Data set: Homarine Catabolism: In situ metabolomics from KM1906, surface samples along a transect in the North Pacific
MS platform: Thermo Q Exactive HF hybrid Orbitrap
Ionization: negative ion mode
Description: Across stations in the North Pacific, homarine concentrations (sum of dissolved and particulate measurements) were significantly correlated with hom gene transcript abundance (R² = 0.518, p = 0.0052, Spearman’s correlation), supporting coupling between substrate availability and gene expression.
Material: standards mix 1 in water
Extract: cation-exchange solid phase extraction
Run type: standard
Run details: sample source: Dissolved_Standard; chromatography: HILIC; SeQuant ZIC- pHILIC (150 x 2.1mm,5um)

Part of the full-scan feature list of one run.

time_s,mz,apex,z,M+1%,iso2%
924,148.051,1.8e5,-,-,-
924,93.008,8.4e4,-,-,-
924,174.012,8.1e4,-,-,-
924,113.060,7.5e4,-,-,-
924,176.895,6.9e4,-,-,-
924,348.917,6.6e4,-,-,-
925,317.849,5.2e4,-,-,-
925,272.935,9.2e4,-,-,-
925,189.113,7.6e4,-,-,-
925,311.169,7.5e4,-,-,-
926,316.890,9.2e4,-,-,-
926,283.630,5.4e4,-,-,-
927,200.986,1.0e5,-,-,-
927,115.920,7.9e4,-,-,-
927,215.082,6.2e4,-,-,-
927,315.808,6.0e4,-,-,-
928,196.903,2.3e5,-,-,-
928,171.910,2.1e5,-,-,-
928,169.123,7.3e4,-,-,-
928,125.899,7.0e4,-,-,-
928,250.948,7.0e4,-,-,-
929,99.008,8.1e4,-,-,-
929,94.029,7.6e4,-,-,-
929,313.810,5.8e4,-,-,-
930,293.998,6.4e4,-,-,-
931,139.937,3.2e5,-,-,-
931,224.930,8.4e4,-,-,-
931,144.975,6.2e4,-,-,-
932,114.933,2.9e5,-,-,-
932,82.029,2.1e5,-,-,-
932,72.008,5.4e4,-,-,-
933,138.987,6.8e4,-,-,-
934,96.976,3.6e5,-,-,-
934,237.124,5.5e4,-,-,-
935,141.000,2.3e5,-,-,-
935,135.035,7.0e4,-,-,-
936,214.080,4.9e5,-,-,-
936,100.932,6.9e4,-,-,-
936,161.081,6.2e4,-,-,-
936,205.867,5.3e4,-,-,-
936,143.915,2.4e5,-,-,-
936,212.015,9.1e4,-,-,-
936,228.871,6.5e4,-,-,-
936,165.040,6.1e4,-,-,-
936,259.921,5.5e4,-,-,-
937,68.013,2.7e5,-,-,-
937,95.024,1.6e5,-,-,-
937,65.997,1.3e5,-,-,-
937,162.067,1.1e5,-,-,-
937,82.040,9.8e4,-,-,-
937,107.024,9.6e4,-,-,-
937,406.903,8.6e4,-,-,-
937,177.040,7.4e4,-,-,-
937,124.051,6.7e4,-,-,-
938,119.034,6.5e4,-,-,-
938,199.097,6.3e4,-,-,-
939,96.976,3.5e5,-,-,-
939,116.982,3.3e5,-,-,-
939,134.035,1.6e5,-,-,-
939,90.009,7.2e4,-,-,-
940,132.056,3.3e5,-,-,-
940,145.051,2.1e5,-,-,-
940,121.051,1.7e5,-,-,-
940,157.011,1.4e5,-,-,-
940,196.909,8.2e4,-,-,-
940,201.113,7.8e4,-,-,-
940,116.079,7.4e4,-,-,-
940,155.107,7.3e4,-,-,-
940,184.985,6.6e4,-,-,-
941,273.883,4.5e5,-,-,-
941,61.001,2.3e5,-,-,-
941,148.051,1.8e5,-,-,-
941,274.881,1.6e5,-,-,-
941,125.928,1.4e5,-,-,-
941,110.035,1.3e5,-,-,-
941,127.039,5.3e4,-,-,-
942,350.861,2.9e5,-,-,-
942,211.277,1.3e5,-,-,-
942,175.024,9.6e4,-,-,-
942,61.017,7.7e4,-,-,-
942,316.847,6.8e4,-,-,-
943,131.035,1.1e5,-,-,-
943,134.046,6.1e4,-,-,-
944,270.889,1.1e5,-,-,-
944,189.040,8.1e4,-,-,-
944,228.932,7.8e4,-,-,-
944,159.029,6.9e4,-,-,-
944,315.808,6.4e4,-,-,-
945,99.925,3.7e5,-,-,-
945,61.001,3.0e5,-,-,-
945,228.871,7.4e4,-,-,-
945,99.008,5.7e4,-,-,-
946,118.926,1.6e5,-,-,-
946,316.890,8.1e4,-,-,-
946,203.128,6.6e4,-,-,-
946,158.016,6.3e4,-,-,-
947,351.861,1.1e5,-,-,-
947,132.029,1.1e5,-,-,-
947,138.940,1.0e5,-,-,-
947,118.941,8.5e4,-,-,-
